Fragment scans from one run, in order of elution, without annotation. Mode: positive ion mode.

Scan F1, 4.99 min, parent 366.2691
91.052|148 110.068|308 111.076|209 156.079|384 157.081|171
206.077|133 348.255|380 349.230|190 349.257|251 366.271|999

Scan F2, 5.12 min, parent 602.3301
171.099|304 184.133|287 213.092|321 221.158|287 223.135|321
227.128|591 343.266|339 414.216|356 583.312|912 599.329|999

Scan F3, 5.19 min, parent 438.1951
95.061|179 100.045|169 111.082|179 179.112|179 219.081|190
238.116|174 283.145|174 394.262|164 436.279|179 438.196|999

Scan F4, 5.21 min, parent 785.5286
213.115|54 217.147|54 268.227|96 268.264|999 269.206|49
269.269|215 270.268|83 371.328|696 372.331|180 393.303|64

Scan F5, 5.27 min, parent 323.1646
161.062|281 161.092|272 162.062|256 176.087|421 177.094|561
188.075|264 189.089|289 280.173|272 321.203|462 323.166|999

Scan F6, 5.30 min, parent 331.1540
96.087|159 125.130|178 148.989|999 150.984|341 161.135|279
166.999|245 231.082|154 268.259|197 295.229|269 313.215|207

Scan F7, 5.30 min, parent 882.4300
217.107|599 389.175|681 433.204|745 520.340|327 650.358|390
864.531|318 865.395|590 865.430|999 866.413|445 882.435|599

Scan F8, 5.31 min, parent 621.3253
172.090|280 208.966|229 225.156|216 232.133|216 235.095|293
249.116|223 295.169|248 298.143|223 311.139|235 621.324|999

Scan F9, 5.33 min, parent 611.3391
112.075|175 154.123|158 173.131|194 244.238|252 265.147|171
284.168|185 389.256|166 423.235|239 576.376|162 611.336|999

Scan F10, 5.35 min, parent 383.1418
93.070|165 99.083|170 210.116|184 239.133|223 275.155|310
293.160|276 365.132|999 366.123|228 367.167|184 383.139|306

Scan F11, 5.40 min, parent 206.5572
104.997|223 105.033|999 106.036|200 160.989|415 164.983|246
166.997|215 171.109|361 176.105|269 180.008|361 197.011|622

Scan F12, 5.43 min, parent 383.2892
112.078|704 175.086|145 175.106|717 181.151|175 269.180|184
365.132|166 365.286|230 381.129|999 381.259|179 383.291|807

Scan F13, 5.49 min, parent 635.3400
191.111|131 249.107|348 273.056|128 290.145|125 337.106|159
419.229|125 447.238|140 475.230|119 633.444|122 635.338|999

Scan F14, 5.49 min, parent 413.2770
111.082|266 125.084|237 133.066|444 165.014|244 173.097|296
281.139|437 345.246|259 355.302|252 411.227|474 413.274|999

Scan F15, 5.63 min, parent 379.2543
97.101|226 120.092|250 167.051|298 175.112|226 182.077|354
227.177|242 245.073|282 270.236|282 370.133|234 379.252|999

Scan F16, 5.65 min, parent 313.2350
95.087|57 149.060|83 161.133|50 164.122|54 165.085|51
195.092|55 253.246|51 268.256|70 296.294|92 313.234|999

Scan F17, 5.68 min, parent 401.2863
109.101|115 179.109|138 185.137|157 217.151|107 241.056|130
241.102|111 245.083|149 330.187|115 380.182|122 401.288|999

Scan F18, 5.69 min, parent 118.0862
117.035|175 118.036|244 118.087|999

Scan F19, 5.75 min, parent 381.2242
112.069|145 115.089|116 123.125|131 135.085|116 152.077|116
160.075|121 179.109|131 305.230|136 364.212|121 381.224|999

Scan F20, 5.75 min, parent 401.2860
101.059|188 159.091|201 213.039|181 217.084|255 242.248|201
325.226|208 328.174|235 383.293|899 384.287|422 401.288|999

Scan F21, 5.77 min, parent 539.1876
90.056|36 189.117|37 211.157|41 259.172|33 267.148|37
272.219|138 347.239|32 368.228|37 533.317|39 539.189|999

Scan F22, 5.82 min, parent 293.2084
91.073|215 152.099|181 188.105|194 209.150|174 223.123|174
257.197|208 259.207|208 275.212|194 282.157|188 293.207|999

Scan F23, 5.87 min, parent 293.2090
99.081|295 121.083|188 161.090|147 180.134|164 187.060|279
211.090|197 249.217|221 277.214|221 291.191|213 293.209|999

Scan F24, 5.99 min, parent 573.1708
99.046|36 118.088|30 163.152|32 195.098|34 227.163|32
252.139|32 275.127|35 381.089|33 515.708|31 573.174|999

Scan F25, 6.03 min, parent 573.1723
96.060|156 107.087|241 121.059|147 143.112|161 218.106|151
225.117|166 417.229|175 520.367|142 535.333|166 573.170|999

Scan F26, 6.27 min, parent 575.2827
190.038|33 301.145|71 350.248|40 364.318|33 407.278|39
446.807|33 455.336|71 471.331|61 573.363|42 575.284|999

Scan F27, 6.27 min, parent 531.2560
209.121|91 227.126|136 228.230|103 371.243|100 411.317|110
451.363|203 452.366|108 513.339|115 529.330|127 531.256|999

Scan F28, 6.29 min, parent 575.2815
227.128|74 239.084|53 279.159|59 301.142|118 371.238|55
455.333|130 495.322|53 573.303|62 573.346|75 575.285|999

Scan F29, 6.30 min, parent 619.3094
127.155|37 239.086|52 431.296|35 499.361|167 500.361|67
515.349|56 539.350|41 617.367|77 617.446|44 619.310|999

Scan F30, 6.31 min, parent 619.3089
223.186|36 331.161|34 499.362|164 500.361|70 515.370|33
539.348|53 539.411|30 617.366|69 617.394|48 619.310|999

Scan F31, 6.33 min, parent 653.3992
147.116|365 213.153|349 372.207|333 454.222|309 483.305|341
561.388|293 637.398|341 650.432|373 651.359|516 653.402|999

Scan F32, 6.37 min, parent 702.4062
89.103|34 109.068|35 183.140|42 207.053|38 235.119|40
587.407|55 605.422|999 606.425|280 607.428|103 613.289|35

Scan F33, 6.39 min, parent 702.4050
217.143|54 319.114|42 445.302|42 587.415|82 605.339|49
605.421|999 605.542|66 606.425|328 607.433|170 699.449|41

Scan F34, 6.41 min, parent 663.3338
257.244|70 287.146|84 291.227|73 364.253|72 543.381|280
544.390|89 583.430|68 657.422|85 661.447|99 663.332|999

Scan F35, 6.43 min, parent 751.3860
89.045|60 246.150|64 382.320|80 625.331|64 631.439|200
632.450|125 650.452|86 748.459|67 749.442|107 751.382|999

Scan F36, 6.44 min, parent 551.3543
201.068|66 287.145|64 291.218|70 294.205|64 357.715|74
420.223|74 440.306|64 473.339|128 548.390|64 551.353|999

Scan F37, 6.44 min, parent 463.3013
85.050|80 187.095|86 195.142|86 241.142|99 265.153|115
365.352|80 443.194|80 445.294|142 447.279|102 463.301|999

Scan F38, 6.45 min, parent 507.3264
101.059|64 150.141|84 225.049|66 227.241|94 228.235|64
353.194|74 421.216|68 429.315|88 487.308|88 507.329|999

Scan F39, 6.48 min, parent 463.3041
99.085|166 205.195|141 228.175|171 233.199|141 283.181|154
333.168|137 447.275|141 454.688|145 461.344|166 463.304|999

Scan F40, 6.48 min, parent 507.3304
109.105|233 113.059|210 162.143|244 185.102|204 211.090|204
223.174|210 277.158|216 283.171|284 347.191|210 507.331|999

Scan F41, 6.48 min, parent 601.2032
165.129|140 177.110|168 233.078|296 249.149|124 319.210|148
324.210|156 381.089|168 382.098|156 396.304|140 601.205|999

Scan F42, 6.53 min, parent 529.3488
163.037|346 265.153|314 291.224|306 320.756|274 386.224|322
413.262|435 414.281|282 471.318|314 527.344|693 529.348|999

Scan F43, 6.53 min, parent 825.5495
133.088|74 155.111|61 301.194|67 309.227|63 352.226|70
443.266|67 684.852|65 821.598|141 822.505|72 825.556|999

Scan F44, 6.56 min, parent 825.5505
145.122|321 217.178|271 303.084|228 312.208|222 361.280|204
460.213|222 461.273|247 811.644|345 823.505|210 825.553|999

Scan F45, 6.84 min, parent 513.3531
113.053|254 177.116|298 195.148|307 266.960|254 288.173|412
397.272|272 452.170|307 473.267|333 498.339|254 513.353|999

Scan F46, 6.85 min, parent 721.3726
218.118|86 470.282|106 584.812|96 594.280|88 601.432|145
619.438|96 620.439|101 655.458|99 702.459|112 721.378|999

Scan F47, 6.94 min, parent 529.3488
101.070|650 147.114|666 164.125|602 223.102|571 262.156|619
313.218|634 526.322|602 526.432|999 526.948|602 529.348|824

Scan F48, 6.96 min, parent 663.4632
125.099|184 151.104|214 181.095|202 209.148|190 217.096|202
237.112|190 336.254|606 443.296|214 646.348|208 663.455|999

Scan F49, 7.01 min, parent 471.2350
99.077|128 133.086|128 195.116|140 227.127|136 285.280|124
326.679|136 375.259|128 392.338|128 469.314|192 471.236|999

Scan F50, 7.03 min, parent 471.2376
135.124|162 177.174|118 184.084|136 189.166|118 195.124|203
215.143|118 263.208|151 368.290|147 391.344|136 471.236|999

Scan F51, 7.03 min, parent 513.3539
159.102|172 193.067|235 250.144|178 324.186|224 387.102|178
397.273|402 439.290|172 510.327|178 511.344|230 513.352|999

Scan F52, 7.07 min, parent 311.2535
99.081|311 107.087|217 128.082|224 135.971|152 153.133|188
155.140|268 277.251|181 291.078|203 294.239|195 311.255|999

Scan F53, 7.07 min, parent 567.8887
85.106|492 159.112|492 177.104|753 178.135|637 221.141|739
295.686|507 526.292|594 557.395|594 559.370|739 567.887|999

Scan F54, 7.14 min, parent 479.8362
89.059|347 107.099|197 133.086|399 177.110|554 349.775|197
373.214|197 391.197|202 471.327|999 471.831|375 479.842|249

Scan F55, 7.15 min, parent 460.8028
133.085|230 177.113|123 232.130|89 285.273|98 320.178|89
333.181|132 352.200|116 458.351|199 459.299|112 460.800|999

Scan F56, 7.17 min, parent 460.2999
114.144|122 153.093|132 333.186|162 351.189|119 449.314|115
457.348|300 457.406|155 458.317|171 458.351|284 460.298|999

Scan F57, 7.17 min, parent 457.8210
89.058|749 133.084|865 144.076|711 197.228|672 201.173|692
221.105|653 351.703|711 439.353|711 449.814|999 455.347|845

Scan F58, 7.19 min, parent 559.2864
111.047|35 187.142|46 210.085|32 239.091|42 270.243|32
439.348|148 479.330|55 479.400|61 480.396|42 559.290|999

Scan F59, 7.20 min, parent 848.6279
95.088|246 117.091|369 133.085|514 177.110|275 248.060|261
329.305|485 799.461|304 802.455|297 831.605|420 848.630|999

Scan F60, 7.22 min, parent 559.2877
153.096|120 177.116|116 209.090|120 285.132|124 408.993|120
455.352|152 472.267|120 479.397|376 557.392|140 559.289|999

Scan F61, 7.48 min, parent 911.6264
93.074|116 143.069|78 177.111|72 311.269|85 479.413|85
573.259|72 908.686|122 909.667|85 909.709|85 911.625|999

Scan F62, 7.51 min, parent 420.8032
107.066|840 133.088|908 135.108|681 221.866|726 248.129|818
303.139|681 339.287|704 359.257|999 389.770|704 412.823|885

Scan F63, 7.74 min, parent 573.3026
133.090|115 199.085|108 209.116|98 225.252|88 310.240|115
339.248|108 453.354|88 553.449|111 570.886|91 573.305|999

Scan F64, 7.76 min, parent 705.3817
123.096|73 237.087|106 382.212|68 449.164|73 490.340|75
513.368|70 585.435|128 696.023|78 703.506|75 705.382|999

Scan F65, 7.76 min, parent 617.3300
89.045|101 151.111|119 185.188|90 191.992|98 297.985|87
352.278|78 497.381|223 527.378|78 544.388|133 617.331|999

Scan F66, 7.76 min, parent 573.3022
90.061|180 99.115|171 123.118|210 145.128|146 286.199|156
511.416|146 520.408|136 540.538|141 549.479|214 573.299|999

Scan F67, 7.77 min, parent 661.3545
115.076|73 177.112|65 287.160|79 349.161|61 390.180|61
428.784|59 541.413|167 581.384|63 581.455|90 661.359|999

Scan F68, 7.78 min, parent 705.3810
161.098|56 259.118|64 271.164|56 371.254|60 477.131|58
585.430|211 586.443|115 602.313|58 689.091|60 705.383|999

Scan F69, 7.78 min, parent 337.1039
109.103|162 113.098|225 203.027|183 221.108|183 222.048|106
222.080|106 335.182|232 337.105|999

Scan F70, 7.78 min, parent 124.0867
123.083|176 124.089|999 124.124|134

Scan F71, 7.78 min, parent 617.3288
165.096|139 197.162|211 281.051|150 493.344|183 497.381|155
530.002|155 535.384|161 537.396|161 537.427|222 617.333|999

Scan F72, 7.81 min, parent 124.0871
122.970|148 124.037|239 124.088|999 124.108|174

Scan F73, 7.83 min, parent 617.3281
133.083|232 155.180|199 159.104|179 317.316|165 363.296|165
405.294|172 497.382|172 571.528|225 582.896|192 617.326|999

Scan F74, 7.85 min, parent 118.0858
108.521|403 118.087|999

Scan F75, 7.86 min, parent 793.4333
133.076|67 250.169|77 607.527|63 629.469|61 673.490|125
674.484|123 692.501|102 713.543|71 714.538|67 793.434|999

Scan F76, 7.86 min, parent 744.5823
133.088|155 253.097|160 319.049|155 582.487|165 647.467|999
648.409|228 648.473|238 649.422|160 649.479|281 744.581|407

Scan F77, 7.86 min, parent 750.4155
153.091|108 213.022|108 239.084|257 321.237|112 467.302|125
629.455|518 630.467|193 669.513|102 747.492|139 750.409|999

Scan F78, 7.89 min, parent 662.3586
309.192|205 313.204|185 407.230|267 411.380|301 505.336|192
541.408|349 542.421|246 543.422|267 622.433|199 662.361|999

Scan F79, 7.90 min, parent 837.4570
242.201|66 345.209|57 435.219|57 436.808|55 717.509|197
718.512|66 735.518|80 737.527|78 835.508|75 837.459|999

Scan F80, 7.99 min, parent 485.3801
115.115|95 118.093|138 153.094|90 173.155|100 230.900|109
307.245|152 437.329|128 465.346|100 482.367|143 485.382|999

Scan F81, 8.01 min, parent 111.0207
100.006|999

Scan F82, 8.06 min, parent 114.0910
114.092|999

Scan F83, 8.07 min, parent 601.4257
87.044|200 101.090|181 145.128|212 205.061|169 257.141|175
273.115|175 565.494|194 566.342|225 582.496|212 601.426|999

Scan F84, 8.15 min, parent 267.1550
207.346|53 249.112|160 267.156|999

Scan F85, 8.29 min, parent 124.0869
123.092|91 124.037|167 124.088|999 124.132|109

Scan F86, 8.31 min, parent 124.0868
123.039|112 123.090|103 123.966|103 124.035|129 124.087|999

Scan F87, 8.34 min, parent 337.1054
97.099|134 284.813|116 296.862|122 319.221|163 320.296|110
335.181|87 335.253|197 337.109|999

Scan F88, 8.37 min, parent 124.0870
123.078|129 123.093|207 123.961|101 124.033|120 124.088|999

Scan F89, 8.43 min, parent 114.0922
101.508|144 114.091|999

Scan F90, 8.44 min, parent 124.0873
123.087|122 124.070|249 124.087|999

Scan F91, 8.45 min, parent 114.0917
111.017|301 114.092|999

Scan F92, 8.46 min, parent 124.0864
123.094|112 124.039|181 124.089|999

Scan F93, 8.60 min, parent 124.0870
122.075|62 124.087|999

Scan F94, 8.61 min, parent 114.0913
108.650|186 114.094|999

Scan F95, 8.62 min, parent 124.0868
106.980|105 124.087|999

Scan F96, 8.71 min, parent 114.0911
86.062|113 114.091|999

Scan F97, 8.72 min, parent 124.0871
80.305|65 124.087|999

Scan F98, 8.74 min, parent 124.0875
123.094|58 123.893|41 124.035|77 124.087|999

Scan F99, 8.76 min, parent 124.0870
120.949|98 124.088|999

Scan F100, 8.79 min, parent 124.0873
123.090|65 124.047|166 124.087|999

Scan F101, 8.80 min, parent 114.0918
86.029|154 114.092|999

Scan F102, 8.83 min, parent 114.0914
79.724|179 114.092|999

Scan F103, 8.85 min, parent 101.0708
101.071|999 101.110|244

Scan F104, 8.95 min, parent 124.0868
120.086|54 124.088|999

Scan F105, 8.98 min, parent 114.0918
113.953|90 114.090|999 114.112|130 114.146|231

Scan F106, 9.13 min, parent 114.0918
96.044|205 114.091|999

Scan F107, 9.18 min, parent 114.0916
113.075|87 114.059|146 114.092|999 114.132|190

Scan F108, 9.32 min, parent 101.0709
100.077|220 101.071|999

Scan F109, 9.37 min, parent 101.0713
101.048|250 101.072|999

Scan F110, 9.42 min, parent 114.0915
114.068|287 114.093|999 114.138|180

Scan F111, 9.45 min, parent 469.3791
101.092|178 115.110|248 239.128|201 245.036|232 253.056|209
267.155|194 329.142|194 467.376|395 467.539|209 469.377|999

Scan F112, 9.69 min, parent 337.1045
114.091|114 117.086|95 176.071|99 239.088|118 252.161|77
267.162|51 301.104|99 319.317|62 322.224|88 337.104|999

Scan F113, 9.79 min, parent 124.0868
123.088|183 124.032|86 124.087|999 124.143|37

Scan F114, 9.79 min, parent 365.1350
90.982|44 151.109|215 206.878|185 206.901|215 243.088|104
348.996|118 351.236|155 363.212|170 365.135|999

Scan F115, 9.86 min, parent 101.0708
100.073|210 101.071|999

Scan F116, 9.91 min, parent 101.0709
101.051|239 101.072|999 101.110|123

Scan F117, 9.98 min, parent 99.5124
74.937|326 87.003|431 88.003|620 88.015|410 90.965|379
93.952|263 97.010|999 97.028|358 98.012|294

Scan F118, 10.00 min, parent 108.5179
79.018|548 87.001|564 91.120|451 92.976|242 96.010|548
97.008|516 98.012|999 98.972|338 100.033|596 102.958|435

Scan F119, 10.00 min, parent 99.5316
74.940|345 79.029|148 88.001|579 88.023|481 97.007|247
97.026|382 97.945|284 98.008|999 98.029|358

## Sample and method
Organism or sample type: Homo sapiens
Mass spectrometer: maXis
Study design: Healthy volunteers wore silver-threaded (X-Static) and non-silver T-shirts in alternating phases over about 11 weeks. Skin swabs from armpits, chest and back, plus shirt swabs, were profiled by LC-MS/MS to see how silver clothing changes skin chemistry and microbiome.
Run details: time: Week 9; method: reverse phase C18, positive ESI, Maxis Impact II; material: skin swab, armpit; clinical group: healthy
Study: Lululemon clothes study
Repository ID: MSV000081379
